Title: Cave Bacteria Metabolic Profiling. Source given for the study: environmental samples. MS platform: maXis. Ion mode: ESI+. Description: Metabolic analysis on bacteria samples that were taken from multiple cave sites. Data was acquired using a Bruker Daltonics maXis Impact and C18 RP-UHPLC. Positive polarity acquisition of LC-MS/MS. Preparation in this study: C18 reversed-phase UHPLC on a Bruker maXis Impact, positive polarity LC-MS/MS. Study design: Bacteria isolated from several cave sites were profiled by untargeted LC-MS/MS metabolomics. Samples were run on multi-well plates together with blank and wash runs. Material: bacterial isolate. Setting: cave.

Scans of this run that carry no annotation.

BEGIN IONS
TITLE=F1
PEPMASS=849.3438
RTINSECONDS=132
203.102 22
215.138 23
229.154 100
230.157 14
231.097 25
245.077 41
262.102 19
346.125 29
358.159 23
375.186 20
475.165 44
588.251 25
716.310 17
849.345 44
END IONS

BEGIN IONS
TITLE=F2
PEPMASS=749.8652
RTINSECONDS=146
129.102 5
169.133 4
215.139 100
216.143 12
240.133 3
242.150 5
332.144 10
333.150 3
338.135 5
455.212 8
472.239 5
522.760 4
713.380 9
714.383 4
END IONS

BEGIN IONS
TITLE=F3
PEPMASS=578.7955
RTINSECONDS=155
120.081 7
129.102 7
209.092 8
217.119 100
218.123 12
226.118 18
231.098 6
244.129 11
337.149 12
354.175 12
428.212 8
429.216 10
469.203 8
578.794 10
END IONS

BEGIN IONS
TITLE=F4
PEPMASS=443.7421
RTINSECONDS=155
110.071 30
129.102 11
166.061 18
183.149 10
207.123 12
217.118 68
235.119 100
236.122 14
266.125 17
276.108 10
294.119 12
314.170 35
363.176 39
391.170 15
END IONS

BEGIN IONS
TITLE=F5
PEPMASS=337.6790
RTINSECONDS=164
84.045 7
115.087 4
130.050 53
136.076 51
143.118 65
144.121 4
147.077 56
171.113 5
227.103 24
233.129 57
234.131 7
244.130 100
245.132 10
261.123 12
END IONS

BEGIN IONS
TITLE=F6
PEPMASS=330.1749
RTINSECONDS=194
120.081 74
130.050 15
141.103 35
143.119 54
169.098 20
171.114 30
174.128 12
217.134 100
218.137 13
227.103 17
245.115 59
245.165 10
246.118 9
268.165 13
END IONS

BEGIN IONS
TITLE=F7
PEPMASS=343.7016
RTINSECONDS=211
112.087 36
120.081 12
127.086 22
154.097 14
155.081 31
157.108 15
169.108 81
186.134 54
197.102 50
214.130 100
215.132 9
217.132 25
229.154 33
311.181 14
END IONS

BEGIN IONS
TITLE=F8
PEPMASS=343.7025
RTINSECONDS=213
112.087 39
120.081 12
127.087 26
154.097 12
155.082 36
157.109 16
169.109 83
186.135 58
197.104 54
214.130 100
215.132 13
217.134 23
229.154 31
311.183 21
END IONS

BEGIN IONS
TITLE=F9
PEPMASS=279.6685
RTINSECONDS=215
91.055 8
103.054 12
120.081 100
121.085 7
129.106 7
171.150 64
175.087 14
182.118 22
195.115 8
197.131 8
199.145 13
201.122 8
203.116 7
231.113 18
END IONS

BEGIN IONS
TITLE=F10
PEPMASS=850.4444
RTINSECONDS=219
201.138 35
229.135 43
230.113 58
244.129 36
257.128 98
326.203 18
349.222 19
360.191 23
411.201 44
440.250 19
593.346 32
621.339 58
622.341 20
850.444 100
END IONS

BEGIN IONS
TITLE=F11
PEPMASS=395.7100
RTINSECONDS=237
110.071 36
116.069 30
120.081 52
136.075 100
155.081 36
183.091 27
214.052 20
217.132 83
229.154 48
233.129 59
245.128 65
252.148 22
261.124 36
302.147 27
END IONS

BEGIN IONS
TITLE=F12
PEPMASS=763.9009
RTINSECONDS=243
136.077 7
147.077 20
183.150 9
217.133 9
229.155 10
230.115 7
244.130 100
245.131 21
263.139 8
326.209 9
337.224 13
365.218 14
609.340 8
656.326 10
END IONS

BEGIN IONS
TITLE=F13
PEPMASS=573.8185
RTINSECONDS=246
171.152 77
199.110 29
199.145 29
217.136 35
227.106 17
229.158 22
245.131 19
344.184 26
426.220 31
426.725 22
455.270 19
474.749 100
475.250 71
475.752 21
END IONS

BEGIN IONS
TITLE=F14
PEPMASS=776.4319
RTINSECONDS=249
197.130 12
230.116 22
245.116 100
246.118 16
296.199 14
331.164 11
342.184 10
455.269 10
472.296 7
583.329 27
584.332 9
626.356 8
707.413 9
725.423 17
END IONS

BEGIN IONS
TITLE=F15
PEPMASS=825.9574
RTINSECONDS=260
197.128 16
199.108 27
227.103 46
229.118 18
230.113 32
296.195 26
331.160 19
342.180 17
344.181 100
345.184 16
395.263 16
583.323 42
707.405 16
725.418 31
END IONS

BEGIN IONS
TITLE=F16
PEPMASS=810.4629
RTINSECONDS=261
195.112 6
197.128 4
200.139 8
211.144 4
228.132 6
229.155 5
263.138 50
264.140 8
308.195 7
360.191 100
361.194 23
362.196 6
459.257 4
638.350 6
END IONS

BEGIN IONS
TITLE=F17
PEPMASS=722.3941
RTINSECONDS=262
169.134 42
197.128 79
199.106 76
215.139 41
227.102 62
229.154 100
244.128 56
245.115 64
296.197 41
298.176 81
344.181 69
397.242 79
496.309 57
583.321 41
END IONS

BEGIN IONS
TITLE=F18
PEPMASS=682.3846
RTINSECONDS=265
197.128 25
211.143 35
215.136 34
226.116 38
227.106 34
229.153 30
243.134 29
263.138 90
326.208 27
340.159 25
344.181 32
360.190 100
361.193 25
527.280 28
END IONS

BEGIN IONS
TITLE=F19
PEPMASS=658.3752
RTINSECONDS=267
183.149 16
197.128 18
199.106 13
211.144 18
217.133 21
229.154 17
245.113 100
308.197 16
342.179 20
344.180 16
427.269 13
455.264 24
555.329 13
583.322 33
END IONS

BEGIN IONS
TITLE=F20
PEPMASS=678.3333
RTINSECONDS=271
116.071 11
183.149 64
184.152 7
211.144 50
212.146 9
229.154 14
240.051 7
258.062 21
325.140 100
326.142 16
326.206 28
353.134 46
354.137 9
450.186 12
END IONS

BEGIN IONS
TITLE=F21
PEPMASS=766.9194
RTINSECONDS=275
169.134 58
227.102 68
229.154 91
230.113 43
245.115 57
310.142 39
326.210 42
342.181 47
344.178 100
381.213 77
409.206 94
455.260 45
508.276 53
583.319 95
END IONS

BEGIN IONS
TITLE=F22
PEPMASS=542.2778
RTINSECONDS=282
120.079 43
136.076 95
155.081 89
183.149 62
187.108 33
213.088 100
217.134 30
229.156 61
245.128 40
261.129 40
284.160 44
312.156 40
337.222 50
475.216 37
END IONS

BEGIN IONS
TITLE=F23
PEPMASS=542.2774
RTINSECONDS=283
116.069 57
120.081 44
136.076 100
155.082 64
183.148 86
187.107 74
213.086 92
217.132 76
229.156 63
245.127 51
284.161 62
312.154 51
365.213 44
475.219 48
END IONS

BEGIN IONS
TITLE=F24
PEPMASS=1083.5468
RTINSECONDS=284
229.153 10
230.116 7
244.127 10
245.115 9
312.162 7
337.223 15
344.181 11
365.217 14
475.219 7
609.340 8
676.361 10
719.337 17
1055.542 7
1083.543 100
END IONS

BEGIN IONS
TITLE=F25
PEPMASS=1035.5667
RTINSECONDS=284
197.127 11
227.101 14
245.112 100
342.180 11
344.181 34
455.258 11
583.319 42
584.326 17
638.347 22
827.422 24
828.426 22
926.491 11
1032.597 18
1033.602 11
END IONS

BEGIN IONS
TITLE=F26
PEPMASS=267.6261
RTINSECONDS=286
93.048 10
110.071 49
120.083 11
140.052 16
167.060 100
168.063 13
185.071 21
195.057 12
195.088 10
209.104 11
209.137 10
212.080 12
213.067 15
227.117 9
END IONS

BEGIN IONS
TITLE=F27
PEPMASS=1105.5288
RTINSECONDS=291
183.146 9
215.142 8
227.106 9
229.151 6
230.115 8
245.112 7
326.204 8
344.184 10
544.795 6
583.319 8
1084.557 7
1085.554 8
1103.588 7
1105.527 100
END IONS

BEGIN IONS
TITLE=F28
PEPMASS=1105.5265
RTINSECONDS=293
120.080 7
213.083 7
215.136 7
227.102 11
229.153 14
230.111 11
245.112 6
326.163 6
326.204 11
344.181 11
364.120 7
638.346 7
1103.577 9
1105.530 100
END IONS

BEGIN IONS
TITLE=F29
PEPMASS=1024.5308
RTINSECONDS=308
245.112 73
295.165 82
342.174 28
373.171 31
392.215 35
511.293 38
539.281 100
540.291 38
583.322 47
584.322 23
652.370 51
653.372 33
780.421 35
781.431 22
END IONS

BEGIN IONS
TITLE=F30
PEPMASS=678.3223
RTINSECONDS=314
116.070 11
183.149 94
211.143 100
212.147 13
229.152 25
240.038 20
258.051 37
325.129 98
326.132 15
326.204 33
327.134 11
327.205 14
353.122 83
354.125 22
END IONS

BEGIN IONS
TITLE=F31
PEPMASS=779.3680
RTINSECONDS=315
116.069 3
195.054 4
198.123 3
226.119 16
229.152 4
244.134 4
280.143 58
281.147 13
308.138 100
309.143 23
344.190 3
355.161 7
472.237 20
473.236 7
END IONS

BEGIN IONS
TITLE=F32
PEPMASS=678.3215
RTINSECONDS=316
110.072 12
116.068 27
183.148 98
184.153 12
211.143 72
229.155 9
240.040 19
258.049 22
325.128 100
326.130 28
326.202 24
353.121 59
354.129 17
450.174 14
END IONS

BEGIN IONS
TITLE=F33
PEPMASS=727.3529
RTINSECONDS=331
116.074 14
183.114 7
183.148 65
184.151 17
211.144 43
229.154 16
307.084 7
326.206 26
374.161 100
375.162 20
402.153 46
403.155 20
499.207 15
612.277 7
END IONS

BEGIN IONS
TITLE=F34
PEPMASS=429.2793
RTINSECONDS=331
77.945 5
84.080 8
85.086 5
110.072 6
115.086 6
133.065 9
156.074 5
212.195 5
238.110 5
338.170 5
372.227 5
387.234 10
388.238 5
429.281 100
END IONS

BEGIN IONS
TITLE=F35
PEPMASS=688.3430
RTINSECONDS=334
116.070 12
183.149 65
184.152 10
211.144 76
212.147 10
250.062 9
268.071 20
326.206 29
327.209 10
335.150 100
336.151 17
363.143 64
364.146 19
460.195 17
END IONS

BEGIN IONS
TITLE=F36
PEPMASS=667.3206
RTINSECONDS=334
126.055 6
147.119 5
185.075 6
195.056 7
215.135 5
264.112 100
265.115 36
292.108 81
293.110 32
314.144 6
361.194 6
454.199 6
622.029 18
623.033 7
END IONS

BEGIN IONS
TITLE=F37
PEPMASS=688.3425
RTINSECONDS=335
116.070 19
183.149 58
184.152 9
211.143 61
212.146 6
229.155 13
250.062 12
268.071 26
326.208 23
335.150 100
336.153 20
363.143 68
364.150 17
460.196 13
END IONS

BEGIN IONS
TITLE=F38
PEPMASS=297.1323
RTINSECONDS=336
79.054 13
91.056 12
103.054 23
105.071 34
109.101 13
123.079 23
133.064 100
134.069 15
145.101 38
167.059 13
229.092 13
250.087 30
251.090 13
295.210 12
END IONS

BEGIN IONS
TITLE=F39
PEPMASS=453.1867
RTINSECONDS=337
98.981 10
110.068 15
124.092 12
155.013 13
183.115 10
196.117 10
199.062 18
219.066 10
241.075 10
283.225 46
316.127 10
337.688 10
373.710 10
453.183 100
END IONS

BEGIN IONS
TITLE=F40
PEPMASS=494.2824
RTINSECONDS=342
84.047 18
110.072 54
142.095 16
150.055 19
173.992 18
175.090 17
182.846 17
263.087 16
340.709 18
341.232 22
371.274 70
371.366 22
451.238 100
452.243 25
END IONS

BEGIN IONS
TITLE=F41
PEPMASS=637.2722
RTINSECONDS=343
98.983 5
155.010 20
173.019 3
211.034 3
216.965 2
229.047 5
234.977 4
237.221 2
247.055 5
291.001 4
311.257 100
312.259 29
313.263 4
447.251 3
END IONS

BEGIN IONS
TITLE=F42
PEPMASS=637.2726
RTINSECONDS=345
95.086 3
98.984 7
121.100 3
155.010 27
173.021 8
211.035 4
229.047 8
234.977 9
237.221 3
291.004 6
311.257 100
312.259 22
313.264 5
447.249 3
END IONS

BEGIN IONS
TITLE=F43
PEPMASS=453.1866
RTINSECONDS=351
120.077 6
121.100 7
127.991 5
129.103 6
133.063 8
175.113 7
215.048 5
229.149 5
245.076 6
281.093 5
311.259 11
341.233 5
356.240 6
453.185 100
END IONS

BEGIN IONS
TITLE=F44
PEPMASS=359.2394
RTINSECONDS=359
140.049 7
167.060 65
168.064 8
169.076 5
185.071 62
186.074 7
195.054 16
213.065 23
214.068 4
223.074 2
296.116 8
314.127 31
315.131 7
359.239 100
END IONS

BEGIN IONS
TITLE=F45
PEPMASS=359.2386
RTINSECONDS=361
84.045 4
110.073 4
112.116 4
119.088 4
133.065 25
159.111 4
167.061 11
171.113 4
185.073 6
185.117 3
194.077 3
270.154 3
336.152 3
359.238 100
END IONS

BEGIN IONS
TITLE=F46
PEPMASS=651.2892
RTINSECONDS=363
98.985 10
129.099 7
130.068 7
155.010 28
211.035 11
229.053 10
234.978 14
291.007 7
309.010 9
325.273 100
326.275 29
327.275 6
429.174 8
461.268 7
END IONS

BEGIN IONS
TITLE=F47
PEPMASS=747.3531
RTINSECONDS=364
86.062 9
127.040 12
133.087 10
155.009 28
252.238 11
299.052 10
311.256 21
325.273 100
326.277 38
405.240 12
434.272 9
452.269 14
474.258 10
513.259 11
END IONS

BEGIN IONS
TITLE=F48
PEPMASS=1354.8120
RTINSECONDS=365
311.257 22
312.260 4
391.221 2
434.264 15
435.269 3
452.276 100
453.279 23
454.281 4
903.542 3
END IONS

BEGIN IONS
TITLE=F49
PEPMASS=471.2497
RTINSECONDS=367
101.074 7
120.965 15
149.132 8
177.005 9
195.004 22
299.257 23
300.258 15
311.256 68
335.238 8
351.247 13
413.204 14
431.214 100
432.219 13
447.181 13
END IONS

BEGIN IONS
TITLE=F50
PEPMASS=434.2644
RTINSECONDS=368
49.902 30
84.080 33
91.069 36
105.072 47
107.088 62
112.082 30
119.086 71
131.081 32
133.065 100
135.079 43
136.083 41
145.077 31
303.123 36
315.188 38
END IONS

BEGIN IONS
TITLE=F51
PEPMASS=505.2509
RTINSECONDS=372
120.080 10
138.020 12
141.092 10
176.991 40
195.003 92
232.165 10
269.040 19
311.256 79
312.263 18
314.261 10
351.245 15
396.168 9
413.204 15
505.248 100
END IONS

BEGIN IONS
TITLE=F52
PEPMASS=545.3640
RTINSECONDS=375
96.087 7
120.084 5
133.063 10
136.939 5
155.079 5
269.139 8
281.137 5
288.139 6
301.174 14
317.136 8
331.165 5
494.009 5
503.308 8
545.362 100
END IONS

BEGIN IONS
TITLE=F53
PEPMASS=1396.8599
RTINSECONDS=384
294.278 2
325.273 24
326.277 4
405.239 3
448.281 15
449.284 4
466.292 100
467.295 25
468.297 4
931.571 5
932.581 2
END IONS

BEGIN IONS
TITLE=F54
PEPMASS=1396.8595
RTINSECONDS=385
142.028 3
216.062 6
325.273 31
326.276 6
405.237 5
445.230 3
448.280 24
449.281 3
466.292 100
467.294 30
468.289 3
488.270 13
931.592 4
991.053 3
END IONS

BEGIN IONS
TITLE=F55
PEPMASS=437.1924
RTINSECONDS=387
116.071 11
125.039 8
132.089 8
171.047 9
192.962 8
199.113 8
240.138 8
309.155 8
320.226 9
326.280 8
344.332 8
398.109 8
408.182 8
437.192 100
END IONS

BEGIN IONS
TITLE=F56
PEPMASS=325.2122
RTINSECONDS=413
115.043 10
115.082 14
125.053 12
126.969 12
158.083 16
195.087 13
231.113 11
233.901 11
236.147 11
278.955 11
284.306 11
287.053 11
323.199 17
325.213 100
END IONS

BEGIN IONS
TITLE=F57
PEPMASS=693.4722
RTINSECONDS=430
111.117 3
123.117 3
133.086 5
149.031 3
155.094 3
191.108 3
297.239 3
299.256 8
325.211 3
523.468 19
524.474 7
551.509 10
552.506 4
693.472 100
END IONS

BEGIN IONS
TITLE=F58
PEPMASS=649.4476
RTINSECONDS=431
91.065 2
101.064 2
147.076 2
169.131 2
244.128 3
298.316 2
301.142 3
314.109 2
327.909 2
343.233 2
433.518 2
558.779 2
647.122 2
649.447 100
END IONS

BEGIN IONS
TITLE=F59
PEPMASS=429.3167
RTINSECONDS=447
86.095 5
107.082 7
132.107 7
135.122 6
148.061 6
171.071 5
233.187 5
290.059 6
306.177 5
311.295 5
312.354 5
325.107 5
406.249 5
429.317 100
END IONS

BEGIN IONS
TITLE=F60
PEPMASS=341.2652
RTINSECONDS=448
83.086 16
97.103 13
99.044 12
121.007 17
134.902 11
136.038 12
148.116 10
151.114 11
155.108 11
185.133 11
199.127 10
263.047 11
263.147 13
341.265 100
END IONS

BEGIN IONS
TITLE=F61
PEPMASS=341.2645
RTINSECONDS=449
96.019 11
105.038 12
113.029 12
135.117 10
177.095 11
185.136 11
206.007 12
217.114 10
235.156 11
263.198 11
275.156 11
279.034 11
301.207 11
341.267 100
END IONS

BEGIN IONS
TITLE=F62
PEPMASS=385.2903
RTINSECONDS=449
111.122 10
147.121 8
175.143 9
179.116 9
201.160 9
211.067 11
215.074 8
251.090 8
305.294 9
327.161 8
327.229 34
327.279 9
329.228 8
385.292 100
END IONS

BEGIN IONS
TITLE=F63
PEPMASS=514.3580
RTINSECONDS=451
115.072 25
117.091 48
233.175 22
313.201 30
314.205 23
319.121 22
325.211 23
331.205 19
332.209 27
371.241 28
389.251 100
447.291 82
448.294 25
504.332 23
END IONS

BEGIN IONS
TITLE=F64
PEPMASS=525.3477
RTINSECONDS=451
87.042 6
109.100 9
123.116 6
124.119 7
133.084 8
137.132 6
193.073 6
327.233 14
331.204 7
389.254 6
447.286 13
505.331 12
523.474 9
525.348 100
END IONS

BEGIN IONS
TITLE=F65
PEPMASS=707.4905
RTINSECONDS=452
135.120 2
149.098 3
184.074 5
221.139 2
321.242 2
327.227 4
331.164 2
344.240 2
462.289 2
537.479 4
563.503 2
591.294 3
622.031 3
707.489 100
END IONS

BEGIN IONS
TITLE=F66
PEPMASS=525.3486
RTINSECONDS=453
111.112 7
166.092 7
175.129 10
224.158 7
239.099 8
308.090 9
313.207 7
327.231 8
356.191 10
371.247 9
389.245 8
447.294 9
523.465 11
525.348 100
END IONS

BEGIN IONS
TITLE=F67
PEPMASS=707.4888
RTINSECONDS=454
127.117 6
133.089 8
149.132 8
183.083 6
184.072 10
255.154 5
286.081 5
327.229 6
403.154 5
406.194 5
537.488 18
538.499 8
622.029 5
707.492 100
END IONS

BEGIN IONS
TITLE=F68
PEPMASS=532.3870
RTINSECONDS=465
79.067 28
87.046 56
99.081 48
101.082 24
108.085 43
117.090 61
175.134 26
231.158 24
233.177 34
253.053 26
291.224 33
301.142 25
489.269 29
532.387 100
END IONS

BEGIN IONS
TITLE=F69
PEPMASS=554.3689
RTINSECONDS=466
97.101 4
107.051 5
234.149 7
262.144 5
308.147 9
331.211 5
362.223 5
380.206 5
389.249 8
411.337 5
445.272 4
447.293 6
503.314 4
554.369 100
END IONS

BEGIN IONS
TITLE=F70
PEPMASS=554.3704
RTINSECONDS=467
99.080 5
117.091 10
263.140 5
272.127 5
308.153 10
326.200 6
331.207 5
343.225 5
389.248 9
445.287 5
447.289 6
505.334 6
544.012 6
554.368 100
END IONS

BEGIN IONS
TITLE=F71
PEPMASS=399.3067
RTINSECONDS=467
100.956 14
105.072 18
115.080 12
117.959 17
137.960 12
139.073 15
168.019 16
178.083 14
293.185 15
310.313 13
346.982 14
377.998 15
381.311 16
399.306 100
END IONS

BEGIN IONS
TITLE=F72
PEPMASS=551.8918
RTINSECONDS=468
86.095 38
117.090 36
234.155 40
308.138 35
313.208 51
340.216 38
354.333 50
389.252 47
440.228 56
447.288 63
489.305 38
505.333 51
549.323 100
550.322 37
END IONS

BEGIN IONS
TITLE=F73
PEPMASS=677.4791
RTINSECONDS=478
95.089 4
97.103 4
101.112 3
109.101 4
239.233 3
268.261 4
305.240 4
326.130 3
341.259 3
351.248 15
359.206 3
537.490 15
538.489 8
677.480 100
END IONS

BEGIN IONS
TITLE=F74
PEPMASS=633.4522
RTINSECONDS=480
95.089 2
109.100 2
123.116 3
302.144 3
305.247 2
327.230 3
329.236 4
335.245 2
343.200 2
351.250 11
352.251 2
363.253 3
495.408 3
633.453 100
END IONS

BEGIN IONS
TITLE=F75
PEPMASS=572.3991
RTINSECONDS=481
115.080 24
117.092 23
175.135 30
211.098 23
233.176 24
313.204 27
331.208 53
389.249 56
390.255 25
447.291 100
448.286 36
488.386 23
505.331 78
563.372 60
END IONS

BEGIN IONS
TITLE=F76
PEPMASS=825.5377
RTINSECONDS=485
305.241 4
351.249 38
352.253 10
441.213 4
497.278 100
498.280 33
499.280 11
515.280 3
519.256 2
END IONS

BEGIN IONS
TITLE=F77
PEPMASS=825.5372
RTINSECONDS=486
305.245 3
349.230 3
350.269 3
351.248 55
352.252 14
353.261 3
441.216 8
497.278 100
497.343 4
498.279 42
498.345 4
499.284 7
519.260 7
520.260 3
END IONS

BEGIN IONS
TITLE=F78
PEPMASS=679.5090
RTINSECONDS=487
95.085 4
304.264 3
305.243 11
327.222 3
349.231 4
349.272 7
351.249 100
352.253 23
353.263 9
360.226 4
519.250 6
537.485 11
538.491 7
539.491 5
END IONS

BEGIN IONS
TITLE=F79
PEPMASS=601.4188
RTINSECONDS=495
117.090 69
163.110 36
267.121 68
313.196 50
323.184 66
327.229 32
331.212 38
371.245 33
389.252 71
447.294 100
505.335 75
506.336 35
563.372 45
564.381 33
END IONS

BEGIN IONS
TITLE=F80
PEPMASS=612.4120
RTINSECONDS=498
93.068 5
97.047 5
117.093 6
142.942 6
215.141 4
233.173 5
262.145 4
325.238 5
327.227 9
447.290 10
494.006 4
505.335 8
563.384 5
612.410 100
END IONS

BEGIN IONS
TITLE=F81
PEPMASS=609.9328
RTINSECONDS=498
115.077 39
117.089 53
124.097 31
325.237 38
327.226 100
331.205 44
371.239 45
389.249 96
447.298 63
503.318 47
505.337 37
548.353 36
549.361 52
561.361 34
END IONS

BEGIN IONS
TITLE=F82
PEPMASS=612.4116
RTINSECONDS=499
227.990 6
309.226 11
316.803 6
327.228 17
331.207 9
389.240 8
390.250 6
402.089 6
420.157 6
447.294 11
472.268 6
526.737 6
564.375 6
612.412 100
END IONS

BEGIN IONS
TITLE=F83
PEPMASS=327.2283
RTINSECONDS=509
105.074 13
115.090 11
119.084 18
120.093 11
135.115 10
147.121 16
149.132 10
151.019 10
183.110 11
220.869 11
228.095 10
231.073 10
325.214 17
327.230 100
END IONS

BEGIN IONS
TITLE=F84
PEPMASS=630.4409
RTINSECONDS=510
117.090 74
175.133 26
313.199 34
314.200 23
327.229 43
331.210 62
351.250 25
371.238 39
389.252 100
389.286 24
447.293 96
505.335 52
563.371 34
621.416 58
END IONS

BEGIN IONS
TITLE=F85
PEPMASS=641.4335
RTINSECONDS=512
97.070 5
117.091 7
234.178 5
286.254 5
331.211 9
332.256 33
351.248 6
371.241 5
389.251 9
447.290 15
505.330 11
523.473 9
563.375 7
641.434 100
END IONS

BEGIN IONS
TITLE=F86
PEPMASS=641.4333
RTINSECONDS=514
162.911 8
332.255 17
333.261 13
337.273 10
351.252 15
389.247 8
447.289 12
505.331 12
561.409 8
563.385 9
564.377 10
621.413 10
639.401 9
641.431 100
END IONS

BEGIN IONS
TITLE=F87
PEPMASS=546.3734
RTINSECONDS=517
133.061 4
189.053 4
207.068 3
225.077 4
226.083 3
258.149 3
304.113 4
322.124 7
377.197 6
416.243 5
434.248 33
435.250 4
489.315 5
546.373 100
END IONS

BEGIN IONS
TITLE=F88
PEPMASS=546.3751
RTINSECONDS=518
179.067 8
207.066 10
225.073 7
322.123 14
377.195 10
432.233 9
433.241 7
434.247 35
435.258 20
436.259 6
437.213 9
489.316 15
544.348 10
546.374 100
END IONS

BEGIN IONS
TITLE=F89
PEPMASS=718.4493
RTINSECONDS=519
195.003 16
374.160 5
486.282 10
546.300 20
547.304 5
577.514 6
598.410 6
606.325 7
658.426 20
659.429 14
660.428 5
715.450 5
716.431 13
718.446 100
END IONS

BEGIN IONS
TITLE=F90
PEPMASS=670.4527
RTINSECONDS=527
97.068 5
117.092 6
141.104 5
233.176 9
280.152 5
351.268 7
389.246 6
435.283 7
505.334 6
607.430 8
622.032 13
623.032 6
667.399 8
670.456 100
END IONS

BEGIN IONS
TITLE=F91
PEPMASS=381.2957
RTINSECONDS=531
95.085 63
96.045 39
114.088 57
119.088 39
121.108 53
137.097 39
163.159 39
165.164 37
214.255 81
215.248 54
220.902 43
273.218 37
279.180 40
338.334 100
END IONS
